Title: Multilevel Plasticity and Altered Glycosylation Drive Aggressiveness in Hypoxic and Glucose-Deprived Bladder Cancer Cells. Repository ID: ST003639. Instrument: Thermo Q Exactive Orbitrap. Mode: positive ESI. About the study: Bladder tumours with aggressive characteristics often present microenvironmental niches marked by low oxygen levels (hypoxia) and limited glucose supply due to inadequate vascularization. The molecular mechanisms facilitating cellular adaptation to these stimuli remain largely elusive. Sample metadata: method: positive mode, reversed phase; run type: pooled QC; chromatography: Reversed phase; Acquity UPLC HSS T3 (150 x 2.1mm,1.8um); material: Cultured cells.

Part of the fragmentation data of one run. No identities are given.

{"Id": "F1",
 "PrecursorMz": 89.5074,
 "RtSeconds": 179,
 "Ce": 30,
 "Mz": [56.9658,72.0452,72.0816,72.9379,73.0486,87.0049],
 "I": [4,100,3,4,4,4]}

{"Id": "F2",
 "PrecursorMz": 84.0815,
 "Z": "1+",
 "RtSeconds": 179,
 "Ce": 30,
 "Mz": [55.0551,56.9658,69.9373,71.9528,72.0287,84.0818],
 "I": [14,22,16,43,100,21]}

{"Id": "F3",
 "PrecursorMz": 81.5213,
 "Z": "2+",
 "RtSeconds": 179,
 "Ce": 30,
 "Mz": [52.7429,53.0395,53.1553,55.0376,56.9657,58.5056,63.0073,65.9945,67.5108,71.0299,76.5156,79.0550,123.6650],
 "I": [4,8,5,4,100,12,23,76,13,33,8,68,6]}

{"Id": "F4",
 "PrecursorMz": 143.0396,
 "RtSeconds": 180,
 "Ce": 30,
 "Mz": [60.9874,78.9978,84.9604,97.0083,102.0136,120.0240],
 "I": [55,16,24,4,58,100]}

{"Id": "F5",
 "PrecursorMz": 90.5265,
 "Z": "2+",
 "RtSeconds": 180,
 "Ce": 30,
 "Mz": [56.9657,58.5055,67.5108,70.0135,72.0817,73.0487,76.5161,79.0187,88.0240],
 "I": [100,15,12,5,7,5,6,7,3]}

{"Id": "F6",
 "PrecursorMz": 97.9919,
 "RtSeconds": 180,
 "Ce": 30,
 "Mz": [56.9431,56.9657,71.9410,72.9380,74.9984,77.9995,86.0072,87.0047,96.0098],
 "I": [3,21,6,24,11,23,4,100,3]}

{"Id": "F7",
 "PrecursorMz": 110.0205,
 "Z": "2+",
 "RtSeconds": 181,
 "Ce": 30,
 "Mz": [72.9379,74.9984,77.5009,77.9995,86.5063,87.0047,87.5061,96.0100,98.5126,112.9672,113.9641,131.9745],
 "I": [7,3,2,23,11,100,6,5,2,9,82,16]}

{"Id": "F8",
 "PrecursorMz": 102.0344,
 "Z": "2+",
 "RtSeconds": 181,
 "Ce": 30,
 "Mz": [56.9657,58.0660,58.5055,60.9874,67.5107,70.0134,72.0815,74.0608,74.0972,76.5159,78.9977,79.0186,88.0239,97.0082],
 "I": [100,7,11,27,14,13,3,5,21,4,13,38,12,7]}

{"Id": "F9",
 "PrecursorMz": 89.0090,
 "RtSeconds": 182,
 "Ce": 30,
 "Mz": [72.0452,72.9377,87.0046],
 "I": [100,3,3]}

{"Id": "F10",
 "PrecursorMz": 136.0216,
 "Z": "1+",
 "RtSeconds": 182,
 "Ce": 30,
 "Mz": [109.0113,136.0218],
 "I": [2,100]}

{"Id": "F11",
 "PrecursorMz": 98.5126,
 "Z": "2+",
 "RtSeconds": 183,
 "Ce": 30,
 "Mz": [56.9657,71.9411,72.9379,74.9986,77.9995,79.0551,81.0706,86.5060,87.0047,87.5064,108.9590,112.9672,113.9641,131.9744],
 "I": [16,6,21,8,18,6,15,8,87,5,6,9,100,17]}

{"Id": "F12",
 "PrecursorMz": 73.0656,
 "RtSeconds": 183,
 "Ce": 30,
 "Mz": [52.4397,53.0029,55.0552,66.9199,71.0298,73.0656],
 "I": [2,4,6,2,3,100]}

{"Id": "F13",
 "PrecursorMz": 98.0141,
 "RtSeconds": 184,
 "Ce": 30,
 "Mz": [56.9657,65.9933,71.9411,72.9379,74.9984,77.9995,86.0072,87.0047,90.9484,96.0099],
 "I": [21,3,6,23,10,27,4,100,3,4]}

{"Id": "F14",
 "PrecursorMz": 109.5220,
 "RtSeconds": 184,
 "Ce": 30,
 "Mz": [72.9379,74.9983,77.9995,86.0072,87.0047,96.0099],
 "I": [6,4,27,4,100,3]}

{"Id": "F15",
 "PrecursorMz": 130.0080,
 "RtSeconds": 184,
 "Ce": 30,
 "Mz": [70.9426,71.9410,72.9379,77.9995,78.9978,86.0071,87.0047,88.0763,88.9533,89.9405,96.0100,97.0081,112.9671,113.9640],
 "I": [6,6,6,21,10,4,100,7,5,7,4,10,13,51]}

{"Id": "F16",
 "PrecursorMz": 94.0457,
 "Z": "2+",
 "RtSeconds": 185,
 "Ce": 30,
 "Mz": [58.9987,59.5220,62.0247,71.0299,71.5305,72.0287,80.0351,82.0146,100.0249],
 "I": [3,8,13,100,13,5,11,7,4]}

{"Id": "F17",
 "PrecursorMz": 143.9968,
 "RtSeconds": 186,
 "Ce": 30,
 "Mz": [60.9874,62.9300,71.9527,78.9978,84.9604,97.0082,102.0136,102.9709,103.9563,120.0240,121.0081,121.0272,121.9665,122.0197],
 "I": [29,3,2,14,100,6,21,3,5,53,3,4,5,5]}

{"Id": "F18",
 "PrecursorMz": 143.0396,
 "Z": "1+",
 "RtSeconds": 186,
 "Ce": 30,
 "Mz": [60.9874,78.9978,84.9604,97.0083,102.0136,120.0240],
 "I": [55,16,25,5,60,100]}

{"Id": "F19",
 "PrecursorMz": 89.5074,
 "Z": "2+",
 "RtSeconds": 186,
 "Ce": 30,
 "Mz": [56.9657,72.0452,72.0815,72.9378,73.0485,87.0048,113.9641],
 "I": [5,100,4,4,5,4,12]}

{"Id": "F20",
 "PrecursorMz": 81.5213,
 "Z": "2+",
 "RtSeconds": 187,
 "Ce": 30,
 "Mz": [53.0395,56.9658,58.5056,59.5221,63.0073,64.0152,65.9944,67.5107,71.0299,76.5161,79.0551,114.2078,145.3823,146.5634],
 "I": [8,100,10,5,28,5,85,10,26,9,68,6,6,6]}

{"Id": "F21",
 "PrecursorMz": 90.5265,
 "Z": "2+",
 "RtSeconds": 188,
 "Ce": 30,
 "Mz": [56.9657,58.5055,67.5106,70.0135,72.0818,73.0487,76.5161,79.0186,113.9642,164.9595],
 "I": [100,10,12,2,5,6,5,12,2,2]}

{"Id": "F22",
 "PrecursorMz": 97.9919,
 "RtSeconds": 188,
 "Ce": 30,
 "Mz": [56.9431,56.9657,71.9411,72.9379,74.9983,77.9995,86.0072,87.0047,96.0100],
 "I": [4,24,9,21,10,25,4,100,5]}

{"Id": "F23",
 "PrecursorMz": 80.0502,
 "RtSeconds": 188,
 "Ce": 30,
 "Mz": [53.0030,53.0395,61.0116,62.0149,62.0194,63.9986,64.9981,65.0018,65.9943,80.0503],
 "I": [1,2,5,1,1,14,2,1,1,100]}

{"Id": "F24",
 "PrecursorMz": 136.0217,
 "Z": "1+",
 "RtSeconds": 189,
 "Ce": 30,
 "Mz": [109.0113,136.0218],
 "I": [1,100]}

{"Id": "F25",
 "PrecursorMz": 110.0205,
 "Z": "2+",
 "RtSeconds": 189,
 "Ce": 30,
 "Mz": [72.9379,74.9983,77.5010,77.9995,86.5063,87.0047,87.5061,96.0098,98.5128,112.9672,113.9641,131.9745],
 "I": [5,3,3,23,11,100,6,4,2,9,76,15]}

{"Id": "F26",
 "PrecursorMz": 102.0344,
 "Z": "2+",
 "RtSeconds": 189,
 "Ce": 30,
 "Mz": [56.9657,58.0661,58.5055,60.9874,67.5107,70.0134,72.0814,74.0609,74.0972,76.5160,78.9977,79.0187,88.0239,97.0081],
 "I": [100,7,10,24,13,19,5,6,23,5,12,42,13,6]}

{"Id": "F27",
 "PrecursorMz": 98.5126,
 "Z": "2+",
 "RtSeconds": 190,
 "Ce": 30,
 "Mz": [56.9657,71.9411,72.9379,74.9984,77.9995,79.0550,81.0706,86.5061,87.0048,108.9588,112.9673,113.9641,131.9745],
 "I": [17,2,22,6,16,6,15,8,80,6,13,100,17]}

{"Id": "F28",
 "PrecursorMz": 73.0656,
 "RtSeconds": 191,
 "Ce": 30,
 "Mz": [53.0031,55.0551,58.0420,60.8421,62.8847,65.3293,73.0656],
 "I": [5,5,2,3,3,3,100]}

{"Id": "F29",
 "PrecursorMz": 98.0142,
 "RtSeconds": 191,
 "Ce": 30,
 "Mz": [56.9431,56.9657,71.9410,72.9379,74.9984,77.9995,86.0072,87.0047,96.0097],
 "I": [3,21,5,23,6,22,3,100,7]}

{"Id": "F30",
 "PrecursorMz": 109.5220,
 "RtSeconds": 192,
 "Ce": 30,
 "Mz": [72.9379,74.9984,77.9995,86.0072,87.0047,96.0099],
 "I": [6,3,26,5,100,4]}
